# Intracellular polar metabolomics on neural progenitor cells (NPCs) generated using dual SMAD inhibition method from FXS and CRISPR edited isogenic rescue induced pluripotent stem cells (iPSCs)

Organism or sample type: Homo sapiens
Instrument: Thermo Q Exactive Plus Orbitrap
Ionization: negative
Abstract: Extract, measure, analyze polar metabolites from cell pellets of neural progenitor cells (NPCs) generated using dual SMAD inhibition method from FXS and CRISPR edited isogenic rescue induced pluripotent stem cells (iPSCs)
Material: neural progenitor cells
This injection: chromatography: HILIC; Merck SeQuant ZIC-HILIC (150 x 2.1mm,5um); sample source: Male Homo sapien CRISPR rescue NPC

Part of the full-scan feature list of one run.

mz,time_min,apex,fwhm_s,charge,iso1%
172.061,12.52,7.5e5,14,-,-
80.016,12.52,2.4e5,17,-,-
137.532,12.52,2.0e5,10,-,-
107.521,12.52,9.6e4,10,-,-
198.040,12.52,8.9e4,14,-,-
118.021,12.52,8.4e4,12,-,-
642.136,12.52,2.4e5,14,1,30
146.045,12.54,8.3e5,16,-,-
380.029,12.54,5.8e5,23,1,14
362.019,12.54,5.3e5,28,1,13
302.034,12.54,3.6e5,20,-,-
153.066,12.54,3.4e5,26,-,-
302.038,12.54,3.2e5,20,-,-
111.027,12.54,2.5e5,16,-,-
419.988,12.54,2.5e5,19,-,-
323.070,12.54,2.2e5,19,-,-
320.037,12.54,1.8e5,20,-,-
160.028,12.54,1.4e5,13,-,-
94.983,12.54,1.3e5,10,-,-
320.032,12.54,1.2e5,19,-,-
302.029,12.54,1.2e5,19,-,-
302.024,12.54,8.0e4,20,-,-
320.122,12.57,1.2e5,5,-,-
320.099,12.57,1.0e5,19,-,-
302.107,12.57,8.5e4,7,-,-
320.020,12.57,7.6e4,7,-,-
321.057,12.57,9.7e4,7,-,-
80.964,12.59,5.6e5,29,-,-
189.040,12.59,1.2e5,17,-,-
320.104,12.59,8.3e4,20,-,-
94.992,12.62,5.6e5,16,-,-
213.089,12.62,8.5e4,13,-,-
176.082,12.64,9.3e4,32,-,-
156.056,12.64,7.7e4,20,-,-
478.006,12.67,8.5e4,18,-,-
372.971,12.72,2.3e5,56,-,-
579.992,12.72,1.1e5,27,1,32
506.055,12.72,8.5e4,33,-,-
80.964,12.74,5.2e5,6,-,-
247.010,12.74,2.2e5,13,-,-
191.010,12.74,1.7e5,13,-,-
134.071,12.74,8.8e4,7,-,-
501.017,12.74,8.5e4,40,-,-
183.067,12.74,8.0e4,17,-,-
191.056,12.74,7.6e4,12,-,-
502.014,12.76,3.3e5,36,1,25
233.030,12.78,1.1e5,14,-,-
106.980,12.78,8.3e4,30,-,-
191.011,12.81,2.0e5,25,-,-
178.062,12.83,7.8e4,6,-,-
294.994,12.86,2.5e5,77,-,-
94.970,12.86,8.8e4,9,-,-
94.992,12.88,5.9e5,12,-,-
191.027,12.88,1.9e5,12,-,-
94.982,12.88,1.7e5,12,-,-
103.002,12.88,9.2e4,135,-,-
140.071,12.88,7.6e4,39,-,-
124.006,12.90,8.4e4,23,-,-
583.103,12.96,1.0e5,15,1,22
156.077,12.98,1.0e5,22,-,-
191.028,13.00,1.5e5,14,-,-
80.964,13.03,5.3e5,7,-,-
94.992,13.05,5.9e5,7,-,-
94.976,13.05,1.2e5,10,-,-
132.029,13.05,9.1e4,51,-,-
195.085,13.05,8.2e4,19,-,-
293.064,13.05,7.9e4,20,-,-
133.051,13.07,4.5e5,23,-,-
176.935,13.07,2.3e5,110,-,-
191.028,13.07,1.5e5,35,-,-
88.987,13.07,9.6e4,174,-,-
89.013,13.10,1.2e5,13,-,-
176.057,13.10,9.0e4,13,-,-
133.050,13.12,4.8e5,17,-,-
135.030,13.12,1.7e5,59,-,-
213.089,13.12,1.2e5,14,-,-
133.059,13.12,1.1e5,16,-,-
183.067,13.12,9.6e4,22,-,-
142.040,13.12,8.1e4,12,-,-
165.077,13.15,8.5e4,12,-,-
177.077,13.19,2.0e5,14,-,-
138.066,13.19,1.8e5,17,-,-
214.073,13.19,1.6e5,35,-,-
166.061,13.19,1.4e5,17,-,-
94.976,13.19,1.2e5,12,-,-
98.035,13.19,1.1e5,6,-,-
76.003,13.19,1.0e5,9,-,-
199.073,13.19,1.0e5,10,-,-
151.062,13.19,9.7e4,16,-,-
211.073,13.19,9.3e4,12,-,-
205.073,13.19,9.2e4,13,-,-
277.020,13.19,8.5e4,19,-,-
91.029,13.22,8.1e5,23,-,-
108.019,13.22,4.5e5,13,-,-
146.035,13.22,2.4e5,17,-,-
135.030,13.22,2.1e5,6,-,-
152.046,13.22,1.7e5,17,-,-
94.003,13.22,1.7e5,7,-,-
158.046,13.22,1.6e5,17,-,-
120.019,13.22,1.6e5,13,-,-
150.030,13.22,1.5e5,23,-,-
108.055,13.22,1.4e5,14,-,-
522.104,13.22,1.3e5,13,1,22
138.030,13.22,1.3e5,13,-,-
134.071,13.22,1.2e5,12,-,-
191.056,13.22,1.2e5,22,-,-
176.046,13.22,1.2e5,16,-,-
140.045,13.22,1.1e5,12,-,-
158.035,13.22,1.1e5,13,-,-
119.060,13.22,1.1e5,29,-,-
162.078,13.22,1.0e5,12,-,-
135.066,13.22,9.9e4,12,-,-
135.019,13.22,9.5e4,13,-,-
96.055,13.22,9.3e4,75,-,-
164.082,13.22,9.1e4,25,-,-
200.094,13.22,8.9e4,27,-,-
169.051,13.22,7.9e4,16,-,-
149.035,13.22,7.9e4,51,-,-
196.894,13.24,1.1e5,69,-,-
226.942,13.24,9.4e4,107,-,-
194.946,13.29,2.6e5,109,-,-
196.976,13.31,1.5e5,13,-,-
191.010,13.31,1.3e5,22,-,-
272.884,13.34,1.1e5,52,-,-
314.880,13.36,3.5e5,94,-,-
236.903,13.36,3.1e5,95,-,-
74.992,13.36,1.7e5,6,-,-
254.991,13.36,1.2e5,139,-,-
450.836,13.39,1.2e5,130,-,-
374.847,13.39,1.3e5,58,-,-
133.050,13.41,5.4e5,54,-,-
254.913,13.41,5.0e5,107,-,-
107.024,13.41,3.6e5,56,-,-
173.046,13.41,2.3e5,26,-,-
133.040,13.41,1.9e5,33,-,-
135.030,13.41,1.9e5,20,-,-
201.078,13.41,1.7e5,23,-,-
296.870,13.41,1.2e5,67,-,-
200.057,13.41,1.2e5,30,-,-
178.062,13.41,1.2e5,32,-,-
199.062,13.41,1.1e5,23,-,-
161.082,13.41,1.0e5,23,-,-
211.073,13.41,1.0e5,14,-,-
89.013,13.41,1.0e5,14,-,-
132.019,13.41,9.4e4,10,-,-
158.035,13.41,9.2e4,42,-,-
147.055,13.41,9.1e4,29,-,-
156.056,13.41,9.0e4,23,-,-
191.093,13.41,8.8e4,19,-,-
169.051,13.41,8.4e4,14,-,-
135.019,13.41,8.4e4,14,-,-
135.067,13.41,8.4e4,32,-,-
158.071,13.41,8.2e4,23,-,-
203.093,13.41,7.9e4,10,-,-
199.073,13.41,7.9e4,16,-,-
151.062,13.41,7.6e4,19,-,-
204.088,13.41,7.5e4,29,-,-
213.089,13.43,9.7e4,45,-,-
140.045,13.43,9.7e4,20,-,-
110.043,13.43,9.1e4,14,-,-
146.054,13.51,1.1e5,10,-,-
205.073,13.51,1.0e5,36,-,-
114.932,13.53,2.2e5,13,-,-
95.013,13.58,1.3e5,162,-,-
191.011,13.58,1.3e5,23,-,-
94.976,13.60,1.1e5,13,-,-
94.982,13.63,9.7e4,7,-,-
391.869,13.66,1.5e5,133,-,-
191.028,13.70,1.0e5,14,-,-
236.910,13.72,2.9e5,139,-,-
175.946,13.75,2.8e5,145,-,-
254.921,13.75,2.6e5,133,-,-
191.011,13.75,1.2e5,23,-,-
191.012,13.75,1.1e5,13,-,-
136.039,13.75,7.7e4,127,-,-
683.137,13.75,1.2e5,22,-,-
331.901,13.77,2.1e5,143,-,-
236.918,13.77,7.6e4,133,-,-
372.858,13.78,5.7e5,139,-,-
314.888,13.80,2.8e5,158,-,-
184.985,13.80,2.7e5,139,-,-
332.899,13.80,1.4e5,138,-,-
432.825,13.80,1.1e5,131,-,-
409.879,13.80,8.4e4,142,-,-
426.890,13.80,1.7e5,133,-,-
176.950,13.82,8.9e4,136,-,-
76.003,13.82,8.3e4,6,-,-
191.028,13.85,9.8e4,9,-,-
94.976,13.87,1.0e5,6,-,-
96.959,13.89,4.5e5,152,-,-
348.912,13.89,3.0e5,146,-,-
502.930,13.89,1.2e5,159,-,-
254.928,13.89,7.9e4,126,-,-
119.060,13.92,8.0e4,19,-,-
296.878,13.94,7.9e4,158,-,-
161.082,13.94,7.7e4,10,-,-
135.030,13.97,1.3e5,14,-,-
108.055,13.97,9.5e4,19,-,-
138.030,13.97,7.8e4,19,-,-
94.992,13.99,7.7e5,54,-,-
